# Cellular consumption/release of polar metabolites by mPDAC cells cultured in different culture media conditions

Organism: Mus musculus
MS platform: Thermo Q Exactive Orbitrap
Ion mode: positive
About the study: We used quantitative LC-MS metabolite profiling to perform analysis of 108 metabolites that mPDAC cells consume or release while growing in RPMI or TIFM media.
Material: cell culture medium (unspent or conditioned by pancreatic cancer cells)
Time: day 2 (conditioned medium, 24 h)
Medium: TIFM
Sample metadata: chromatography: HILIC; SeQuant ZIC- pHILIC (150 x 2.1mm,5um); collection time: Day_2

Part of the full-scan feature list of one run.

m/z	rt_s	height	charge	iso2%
130.159	7	1.6e6	-	-
83.061	32	1.4e6	-	-
130.159	38	1.3e6	-	-
83.061	43	1.4e6	-	-
104.071	45	4.4e6	-	-
83.061	57	1.3e6	-	-
104.071	58	4.3e6	-	-
104.071	62	4.0e6	-	-
83.061	86	1.4e6	-	-
104.071	100	5.1e6	-	-
934.642	108	3.6e6	1	-
72.703	108	2.5e6	-	-
647.666	108	1.9e6	-	-
654.333	109	5.2e7	1	8
680.481	109	2.4e7	1	11
391.285	109	4.3e6	1	-
809.684	109	3.9e6	1	-
671.657	109	3.1e6	-	-
548.303	109	2.6e6	1	-
675.687	109	2.4e6	-	-
621.311	109	1.7e6	1	-
480.317	109	1.5e6	1	-
645.650	109	1.3e6	-	-
684.203	109	1.2e6	1	-
75.608	109	1.1e6	-	-
638.338	110	1.5e7	1	8
637.306	110	4.3e6	1	-
673.672	110	3.6e6	-	-
536.167	110	3.2e6	1	22
800.651	110	3.1e6	-	-
778.642	110	2.8e6	-	-
660.578	110	1.9e6	1	-
610.185	110	1.9e6	1	44
677.703	110	1.6e6	-	-
492.325	110	1.4e6	1	-
950.635	110	1.3e6	1	32
753.638	110	1.2e6	-	-
777.632	110	1.2e6	-	-
672.670	110	1.1e6	-	-
811.699	112	7.3e6	1	-
785.692	112	6.3e6	1	19
741.641	112	5.4e6	-	-
783.676	112	4.2e6	1	-
820.680	112	2.7e6	-	-
760.585	112	2.6e6	-	-
807.669	112	1.7e6	1	-
669.642	112	1.4e6	-	-
799.744	112	1.2e6	-	-
92.081	112	1.2e6	-	-
419.317	112	1.1e6	-	-
786.601	112	1.0e6	-	-
826.718	113	5.1e7	1	-
822.687	113	3.7e7	1	-
828.734	113	2.7e7	1	24
742.638	113	1.9e7	1	15
800.711	113	1.8e7	1	13
821.684	113	1.1e7	-	-
532.441	113	7.4e6	1	-
813.715	113	6.6e6	1	-
634.454	113	5.4e6	1	-
795.677	113	4.2e6	-	-
663.455	113	3.7e6	1	-
91.633	113	3.1e6	-	-
766.532	113	3.0e6	1	-
810.601	113	2.8e6	1	-
91.857	113	2.3e6	-	-
91.409	113	1.5e6	-	-
856.755	113	1.2e6	-	-
159.508	113	1.2e6	-	-
88.743	113	1.1e6	-	-
808.586	113	1.1e6	-	-
824.703	114	6.9e7	1	-
798.696	114	2.7e7	1	-
796.680	114	1.5e7	1	-
779.645	114	9.4e6	1	-
755.654	114	5.1e6	1	-
678.479	114	4.9e6	1	-
815.730	114	2.8e6	-	-
414.322	114	2.2e6	-	-
895.705	114	1.8e6	-	-
810.558	114	1.5e6	1	-
747.593	114	1.3e6	1	-
768.657	114	1.3e6	-	-
424.015	114	1.3e6	-	-
482.407	114	1.2e6	1	-
799.645	114	1.2e6	-	-
760.646	114	1.1e6	1	-
226.181	114	1.1e6	-	-
91.631	114	1.1e6	-	-
590.428	115	6.7e6	1	7
546.402	115	6.4e6	1	-
781.661	115	5.0e6	1	-
722.506	115	3.5e6	1	20
732.617	115	3.0e6	1	19
770.672	115	2.4e6	1	-
586.542	115	2.1e6	-	-
757.669	115	1.8e6	-	-
438.380	115	1.7e6	1	-
679.570	115	1.5e6	-	-
244.191	115	1.5e6	-	-
375.312	115	1.4e6	-	-
754.651	115	1.3e6	-	-
788.616	115	1.2e6	1	-
159.505	115	1.1e6	-	-
772.689	115	1.1e6	-	-
714.606	116	7.5e7	1	12
713.609	116	1.9e7	-	-
502.375	116	4.7e6	1	-
794.666	116	2.6e6	-	-
336.312	116	1.8e6	-	-
355.285	116	1.8e6	1	-
359.316	116	1.3e6	-	-
614.572	116	1.2e6	1	-
390.322	117	1.2e7	1	-
376.343	117	3.9e6	1	-
458.349	117	3.6e6	-	-
422.349	117	3.5e6	1	-
373.296	117	2.7e6	1	-
394.353	117	2.5e6	-	-
381.298	117	1.8e6	-	-
450.380	117	1.6e6	1	-
281.139	117	1.1e6	-	-
79.400	119	3.0e6	-	-
717.615	119	1.9e6	-	-
768.538	119	1.3e6	1	-
793.758	119	1.3e6	-	-
313.274	119	1.3e6	-	-
393.287	120	4.8e7	1	3
376.260	120	6.9e6	1	-
348.312	120	6.0e6	1	-
704.584	120	4.3e6	1	-
350.327	120	2.7e6	-	-
651.539	120	1.8e6	-	-
79.511	120	1.3e6	-	-
761.589	120	1.2e6	-	-
380.338	120	1.1e6	-	-
432.239	121	4.7e7	1	5
685.578	121	2.3e7	-	-
703.575	121	1.6e6	-	-
392.339	121	1.4e6	1	-
279.160	121	1.3e6	1	-
719.562	122	3.7e6	1	-
404.221	122	2.1e6	1	-
362.291	122	1.7e6	1	-
76.397	122	1.7e6	-	-
374.308	122	1.4e6	-	-
306.301	122	1.3e6	-	-
292.285	122	1.1e6	-	-
686.574	123	9.8e7	1	10
415.212	123	2.8e7	1	4
76.285	123	4.2e6	-	-
770.502	123	2.7e6	1	14
387.181	123	1.7e6	1	-
437.194	123	1.5e6	-	-
79.511	123	1.3e6	-	-
119.086	123	1.2e6	-	-
76.284	123	1.1e6	-	-
404.208	124	5.6e6	1	-
387.194	124	1.3e6	-	-
395.278	124	1.1e6	1	-
657.547	124	1.1e6	-	-
76.174	124	1.0e6	-	-
658.544	126	4.7e6	1	-
331.285	126	2.8e6	-	-
691.530	127	3.2e6	1	11
522.357	129	2.0e6	1	-
228.196	130	2.3e6	-	-
524.373	131	2.1e6	-	-
496.341	133	4.2e6	1	6
544.413	133	1.1e6	-	-
452.286	134	2.3e6	-	-
388.255	141	1.7e6	1	-
410.327	143	1.8e6	1	-
244.191	143	1.5e6	-	-
344.229	144	2.9e6	1	-
283.176	147	1.0e6	-	-
300.202	148	4.9e6	1	10
192.160	149	6.3e7	1	-
256.176	149	6.1e6	1	-
239.150	149	4.8e6	1	-
174.149	149	2.5e6	1	-
299.150	149	1.9e6	1	-
316.176	149	1.2e6	1	-
256.166	150	1.4e6	1	-
105.043	150	1.3e6	-	-
239.140	151	4.9e6	1	-
195.123	151	3.1e6	1	-
212.150	153	1.5e6	1	-
353.267	154	1.9e6	1	-
212.096	157	1.3e7	1	4
171.113	157	5.7e6	1	-
190.108	157	2.4e6	1	-
202.181	157	1.8e6	1	-
336.361	157	1.3e6	-	-
104.071	161	6.9e6	-	-
198.053	165	3.3e6	1	-
222.053	165	3.0e6	1	-
181.027	166	2.0e6	1	-
309.134	173	7.6e6	-	-
104.071	182	6.0e6	-	-
129.076	192	9.9e6	-	-
129.076	201	1.1e7	-	-
129.076	211	1.4e8	-	-
202.181	211	8.0e6	1	-
239.140	211	5.1e6	1	-
172.134	211	1.5e6	1	-
309.134	212	2.6e7	-	-
163.118	212	1.4e7	1	-
131.091	212	5.7e6	-	-
124.087	212	4.1e6	-	-
208.064	212	2.3e6	-	-
308.131	212	2.1e6	-	-
83.061	212	1.8e6	1	16
190.128	212	1.7e6	-	-
113.071	212	1.5e6	-	-
256.166	212	1.3e6	1	-
79.042	212	1.2e6	-	-
188.121	212	1.2e6	3	-
123.056	213	7.3e8	1	-
128.072	213	8.1e6	-	-
171.150	213	6.4e6	1	-
164.082	213	5.1e6	1	-
124.053	213	4.9e6	1	-
149.102	213	2.1e6	-	-
129.071	213	1.9e6	-	-
129.072	213	1.7e6	-	-
170.102	213	1.7e6	-	-
81.045	213	1.4e6	-	-
129.080	213	1.3e6	-	-
130.073	213	1.3e6	-	-
196.071	215	2.5e6	-	-
190.050	217	1.1e6	1	-
144.983	219	9.5e6	1	41
250.094	220	1.7e6	1	-
175.109	221	1.4e6	-	-
166.072	227	1.2e6	-	-
176.038	235	1.2e6	1	4
104.071	240	5.7e6	-	-
170.082	246	2.9e6	1	-
150.113	246	2.6e6	1	-
232.155	254	1.1e6	1	-
234.078	261	1.9e6	1	5
104.071	265	7.5e6	1	-
283.124	271	2.3e7	1	1
104.071	271	5.8e6	-	-
282.120	271	1.7e6	-	-
146.064	272	1.3e6	-	-
83.061	275	1.4e6	-	-
104.071	283	5.6e6	-	-
325.129	288	2.3e6	-	-
115.087	290	2.4e6	1	-
120.104	290	1.6e6	-	-
141.079	292	2.0e7	-	-
136.062	292	1.1e6	1	-
181.109	300	1.0e6	-	-
114.078	306	1.8e6	-	-
88.076	306	1.8e6	1	-
114.055	306	1.1e6	-	-
136.049	307	1.7e6	-	-
86.071	307	1.4e6	-	-
114.067	308	4.7e8	1	-
227.126	308	9.1e7	1	-
230.145	308	2.7e7	1	-
115.064	308	4.8e6	1	-
149.102	308	1.7e6	-	-
333.178	308	1.6e6	1	-
117.085	310	9.0e7	1	-
233.163	310	2.0e6	1	-
228.123	310	1.9e6	-	-
220.119	312	2.5e7	1	-
229.149	312	3.7e6	-	-
83.061	312	1.8e6	-	-
115.070	314	1.3e7	-	-
166.093	324	1.2e6	-	-
166.079	325	1.7e6	-	-
175.117	326	2.5e6	-	-
166.087	328	2.2e8	1	-
120.081	328	1.9e7	1	1
207.113	328	3.7e6	1	-
212.096	329	2.5e7	1	4
194.085	329	1.4e6	-	-
166.081	330	1.4e6	-	-
182.103	334	2.1e6	1	-
104.071	335	7.6e6	-	-
144.066	343	2.1e6	-	-
302.125	344	5.5e6	1	-
150.086	344	2.1e6	-	-
142.063	346	1.4e7	-	-
104.071	346	5.3e6	-	-
345.088	348	3.0e6	1	-
112.051	350	1.1e6	-	-
200.055	351	4.2e6	1	-
137.042	351	4.0e6	-	-
159.028	353	2.6e7	1	-
228.098	353	3.4e6	-	-
364.137	353	2.7e6	-	-
137.046	354	7.5e8	1	-
142.063	354	2.6e7	-	-
273.085	354	2.1e7	1	-
295.067	354	1.1e7	1	-
240.110	354	1.1e7	1	-
154.073	354	1.0e7	1	-
138.043	354	1.0e7	1	-
278.102	354	1.6e6	-	-
250.105	356	5.3e6	-	-
178.073	356	5.0e6	1	-
137.053	356	2.5e6	-	-
175.002	356	2.3e6	-	-
137.031	356	1.7e6	-	-
137.032	357	1.8e6	-	-
137.038	357	1.4e6	-	-
137.059	357	1.3e6	-	-
130.159	359	4.2e6	1	-
137.060	359	1.2e6	-	-
138.052	359	1.1e6	-	-
86.097	361	4.8e6	-	-
137.063	361	1.4e6	-	-
273.158	363	2.1e6	1	-
268.141	364	6.7e7	1	1
276.197	364	1.1e6	-	-
132.109	367	1.4e6	-	-
209.093	368	2.8e6	1	-
219.126	368	2.4e6	-	-
132.102	369	4.9e8	1	-
133.106	369	3.2e7	1	-
86.097	369	1.6e7	1	-
173.129	369	7.9e6	1	-
194.085	369	1.7e6	1	-
343.190	369	1.2e6	1	-
212.096	370	2.6e7	1	5
138.122	370	2.9e6	-	-
132.106	372	2.6e6	-	-
370.234	372	1.8e6	-	-
134.118	372	1.2e6	-	-
132.098	373	2.6e6	-	-
132.119	373	1.2e6	-	-
132.098	374	2.2e6	-	-
104.071	375	6.5e6	-	-
85.029	379	1.2e6	-	-
138.050	381	2.0e6	-	-
204.132	382	3.7e6	-	-
204.154	383	1.3e6	-	-
85.029	384	2.1e6	-	-
204.136	384	2.0e6	-	-
162.077	386	2.2e6	1	-
144.102	386	1.1e6	-	-
204.124	387	7.2e8	1	1
205.122	387	2.2e6	-	-
116.064	388	1.2e6	-	-
167.093	389	1.0e7	-	-
204.149	389	1.3e6	-	-
185.165	392	2.3e6	-	-
86.097	393	9.5e6	1	-
138.122	393	3.7e6	-	-
218.114	393	3.5e6	-	-
138.050	393	1.3e6	-	-
168.097	394	3.9e6	-	-
132.097	394	2.1e6	-	-
159.494	395	1.1e6	-	-
118.082	397	1.1e7	-	-
118.080	397	4.5e6	-	-
132.106	397	1.5e6	-	-
159.495	397	1.2e6	-	-
404.172	399	1.4e6	1	-
118.087	400	1.9e9	1	-
235.166	400	1.9e7	1	-
119.084	400	6.4e6	-	-
400.183	400	2.6e6	-	-
176.140	400	2.0e6	-	-
423.999	400	1.6e6	-	-
159.497	400	1.4e6	-	-
273.077	401	1.0e7	1	-
372.152	401	1.3e6	-	-
637.994	401	1.1e6	-	-
118.100	402	4.3e6	-	-
118.072	402	2.5e6	-	-
118.096	402	2.2e6	-	-
118.105	402	1.5e6	-	-
118.114	402	1.4e6	-	-
118.052	402	1.3e6	-	-
118.083	403	6.8e6	-	-
118.093	403	3.1e6	-	-
118.067	403	2.7e6	-	-
119.092	403	2.3e6	-	-
118.121	403	1.4e6	-	-
141.034	405	7.8e6	-	-
291.071	405	4.7e6	1	-
118.076	405	2.3e6	-	-
118.094	405	2.0e6	-	-
118.053	405	1.6e6	-	-
269.089	406	1.9e7	1	-
295.059	406	2.2e6	-	-
104.071	408	1.0e7	-	-
418.140	408	1.2e6	-	-
150.059	413	1.8e8	1	4
104.053	413	1.5e6	-	-
133.032	415	2.3e7	1	4
155.075	415	2.7e6	-	-
205.098	416	3.6e7	1	1
188.071	418	2.2e7	1	-
